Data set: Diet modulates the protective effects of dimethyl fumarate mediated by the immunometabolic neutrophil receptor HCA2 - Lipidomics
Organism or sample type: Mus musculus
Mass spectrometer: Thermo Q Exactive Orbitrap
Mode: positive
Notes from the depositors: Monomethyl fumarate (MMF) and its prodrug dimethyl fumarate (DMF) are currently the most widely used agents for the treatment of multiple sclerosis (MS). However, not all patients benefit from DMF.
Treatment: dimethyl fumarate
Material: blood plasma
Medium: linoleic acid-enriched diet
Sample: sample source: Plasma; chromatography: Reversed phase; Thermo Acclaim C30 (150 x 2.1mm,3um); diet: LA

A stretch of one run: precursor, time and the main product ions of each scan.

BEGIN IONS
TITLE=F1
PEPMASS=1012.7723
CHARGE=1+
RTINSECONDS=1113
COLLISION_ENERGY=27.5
91.949 52
91.954 46
120.967 100
402.240 65
425.865 30
617.534 32
633.521 44
731.497 60
END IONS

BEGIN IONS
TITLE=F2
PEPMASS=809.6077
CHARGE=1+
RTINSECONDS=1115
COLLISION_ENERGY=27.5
91.952 100
113.153 25
184.075 89
726.405 28
END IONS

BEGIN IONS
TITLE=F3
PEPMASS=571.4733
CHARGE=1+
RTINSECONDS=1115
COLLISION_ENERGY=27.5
57.070 69
71.086 46
79.054 43
91.953 100
209.892 48
274.218 53
338.192 50
354.032 55
405.933 50
416.477 49
END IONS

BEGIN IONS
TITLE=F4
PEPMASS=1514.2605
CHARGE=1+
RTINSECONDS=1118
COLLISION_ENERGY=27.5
110.546 18
115.946 18
148.232 20
194.512 19
196.581 20
239.668 21
265.679 19
290.376 20
376.039 21
388.311 23
615.357 26
647.585 25
743.618 39
793.636 100
819.644 86
945.258 25
1027.679 25
END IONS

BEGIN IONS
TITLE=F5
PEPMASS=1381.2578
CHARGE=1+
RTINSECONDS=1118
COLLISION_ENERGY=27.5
150.142 13
183.938 14
274.287 12
327.994 14
402.770 15
686.641 100
715.364 14
717.599 28
1167.426 15
1379.501 14
END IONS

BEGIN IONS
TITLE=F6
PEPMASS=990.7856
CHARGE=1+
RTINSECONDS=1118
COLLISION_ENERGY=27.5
78.003 4
90.977 13
91.948 8
91.954 12
101.083 4
158.965 17
208.797 4
226.952 22
282.280 100
310.311 16
865.686 4
END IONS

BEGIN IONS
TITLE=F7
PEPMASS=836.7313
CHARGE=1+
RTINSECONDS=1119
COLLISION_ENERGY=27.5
78.017 26
83.086 32
91.949 72
91.955 79
103.892 34
184.074 100
194.040 39
204.240 34
225.223 56
339.223 41
359.354 38
392.225 34
549.491 56
727.006 36
END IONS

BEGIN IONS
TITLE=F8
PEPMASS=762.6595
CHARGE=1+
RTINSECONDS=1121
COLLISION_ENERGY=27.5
57.070 20
58.967 19
91.948 97
91.955 75
123.963 23
164.126 27
183.175 21
184.074 100
195.848 26
198.943 23
243.871 20
414.826 25
641.054 28
END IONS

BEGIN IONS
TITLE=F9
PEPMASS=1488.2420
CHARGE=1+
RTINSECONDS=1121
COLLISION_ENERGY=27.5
129.009 28
139.827 27
162.072 26
180.042 35
338.669 33
392.145 28
627.691 36
793.628 100
1259.029 40
1371.894 38
1473.849 34
END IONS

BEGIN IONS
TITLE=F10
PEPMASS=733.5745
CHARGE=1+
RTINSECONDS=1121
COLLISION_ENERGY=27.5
61.884 26
68.965 24
91.950 100
184.074 42
196.120 27
335.114 35
489.906 35
END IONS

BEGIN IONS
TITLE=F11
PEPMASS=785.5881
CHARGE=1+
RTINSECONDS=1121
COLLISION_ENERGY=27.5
57.070 2
90.977 10
91.950 9
95.086 5
109.102 4
183.176 5
184.073 15
439.379 9
461.360 7
467.412 12
489.394 10
495.440 15
517.427 16
570.482 3
717.604 100
END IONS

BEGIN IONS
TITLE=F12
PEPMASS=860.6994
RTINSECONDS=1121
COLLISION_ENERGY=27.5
64.966 10
65.029 12
71.879 11
91.948 19
91.954 31
96.857 12
127.988 11
184.074 100
229.784 12
269.790 12
422.336 15
499.794 15
523.229 16
660.525 35
860.705 93
END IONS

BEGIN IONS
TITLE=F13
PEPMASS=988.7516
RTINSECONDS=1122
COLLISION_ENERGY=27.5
91.948 76
91.954 100
109.101 36
261.779 39
437.945 39
548.516 38
END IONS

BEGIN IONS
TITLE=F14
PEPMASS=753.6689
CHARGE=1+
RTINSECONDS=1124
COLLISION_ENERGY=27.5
59.061 100
91.948 46
91.954 57
184.074 37
549.996 30
END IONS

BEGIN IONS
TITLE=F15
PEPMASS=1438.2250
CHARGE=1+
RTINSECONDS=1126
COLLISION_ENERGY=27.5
109.102 2
183.176 4
439.380 11
461.361 12
467.412 3
489.394 5
495.443 6
517.425 7
521.459 13
543.441 14
717.603 49
743.619 100
END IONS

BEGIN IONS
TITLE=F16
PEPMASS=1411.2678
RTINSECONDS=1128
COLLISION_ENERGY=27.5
109.102 7
110.105 3
183.174 9
184.178 3
401.087 2
439.380 15
440.383 15
441.386 8
442.390 3
461.362 7
467.411 10
468.416 8
469.417 8
470.419 3
489.394 7
495.443 25
496.445 19
497.450 17
498.450 7
517.424 14
717.473 2
717.603 100
890.209 2
END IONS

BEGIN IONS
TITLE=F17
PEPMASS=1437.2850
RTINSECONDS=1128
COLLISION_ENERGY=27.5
109.102 9
110.106 4
183.174 12
184.178 3
203.909 3
265.168 3
265.254 4
343.347 3
439.379 23
440.384 20
441.385 13
452.763 4
461.364 14
467.411 6
468.411 5
469.413 3
489.393 3
495.443 15
496.443 10
497.447 9
498.453 3
517.422 5
521.461 15
522.463 18
523.465 12
524.466 8
525.470 3
543.437 12
717.487 5
717.602 55
743.618 100
846.545 4
1237.896 3
END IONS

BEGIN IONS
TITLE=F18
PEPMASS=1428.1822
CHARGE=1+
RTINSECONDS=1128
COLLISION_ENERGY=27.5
201.235 89
500.845 98
663.116 100
993.381 90
1076.678 92
END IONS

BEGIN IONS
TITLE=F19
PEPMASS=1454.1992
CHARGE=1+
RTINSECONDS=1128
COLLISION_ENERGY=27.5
149.631 86
212.556 67
623.850 100
677.663 91
END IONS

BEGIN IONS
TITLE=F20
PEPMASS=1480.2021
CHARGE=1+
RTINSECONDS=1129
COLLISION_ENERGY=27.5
256.914 5
495.440 8
517.425 8
717.604 100
970.184 5
1026.665 6
END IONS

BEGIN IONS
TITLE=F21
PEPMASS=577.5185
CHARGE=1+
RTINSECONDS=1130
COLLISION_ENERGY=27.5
55.055 14
57.070 92
67.055 33
69.070 55
71.003 13
71.086 77
72.908 11
81.070 73
83.086 95
85.101 56
91.949 35
91.955 21
93.037 17
93.070 16
93.928 11
95.086 100
97.102 59
109.101 62
111.118 21
121.102 24
123.117 25
135.117 24
137.134 15
149.133 15
208.158 12
452.362 14
465.475 14
577.513 64
END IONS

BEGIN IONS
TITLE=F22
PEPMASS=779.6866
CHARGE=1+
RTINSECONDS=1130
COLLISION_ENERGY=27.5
59.061 29
91.953 100
133.132 29
310.819 34
341.357 32
424.510 43
END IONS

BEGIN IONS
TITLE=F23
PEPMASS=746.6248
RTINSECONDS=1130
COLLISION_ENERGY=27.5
91.949 49
91.956 16
184.075 11
184.900 9
327.176 8
430.981 11
440.381 11
541.773 10
545.444 10
562.847 10
746.628 100
END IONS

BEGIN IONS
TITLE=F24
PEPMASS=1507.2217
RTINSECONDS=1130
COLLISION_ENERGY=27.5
179.292 40
201.274 40
210.920 41
382.825 39
583.043 38
736.082 42
743.613 86
744.618 100
END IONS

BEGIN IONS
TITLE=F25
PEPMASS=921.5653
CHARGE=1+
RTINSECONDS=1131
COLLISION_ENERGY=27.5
68.958 10
69.910 12
90.977 80
91.952 100
153.885 12
158.965 62
226.951 19
239.091 13
241.818 13
498.124 15
696.504 15
END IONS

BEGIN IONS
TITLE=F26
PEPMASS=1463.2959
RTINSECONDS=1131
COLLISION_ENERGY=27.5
148.105 5
461.363 7
467.412 11
468.412 7
489.398 8
519.443 8
523.462 6
541.424 8
547.474 8
565.128 6
569.456 6
669.471 6
717.603 19
725.671 6
743.610 19
756.401 7
769.420 6
769.633 100
987.340 6
1159.982 6
END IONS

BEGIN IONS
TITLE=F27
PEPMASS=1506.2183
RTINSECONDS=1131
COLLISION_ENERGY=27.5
103.866 30
104.923 29
264.910 33
287.298 31
303.983 32
591.400 36
717.598 100
743.619 91
END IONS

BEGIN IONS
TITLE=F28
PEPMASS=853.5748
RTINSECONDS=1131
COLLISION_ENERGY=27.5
91.949 100
91.954 95
389.906 51
484.087 43
652.258 44
END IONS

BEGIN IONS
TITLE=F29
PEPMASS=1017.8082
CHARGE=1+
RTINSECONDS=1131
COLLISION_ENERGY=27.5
88.039 16
91.951 100
106.092 17
124.961 18
195.933 16
263.824 18
282.279 90
283.283 37
310.311 29
311.315 26
368.702 19
385.381 20
438.369 19
619.330 18
765.116 24
END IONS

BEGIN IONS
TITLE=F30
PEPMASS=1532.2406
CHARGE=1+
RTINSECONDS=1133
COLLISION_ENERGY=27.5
105.546 69
106.407 68
152.560 78
162.268 70
167.826 76
206.769 81
347.347 88
371.164 80
380.603 90
384.515 84
559.937 100
582.641 78
1201.957 83
END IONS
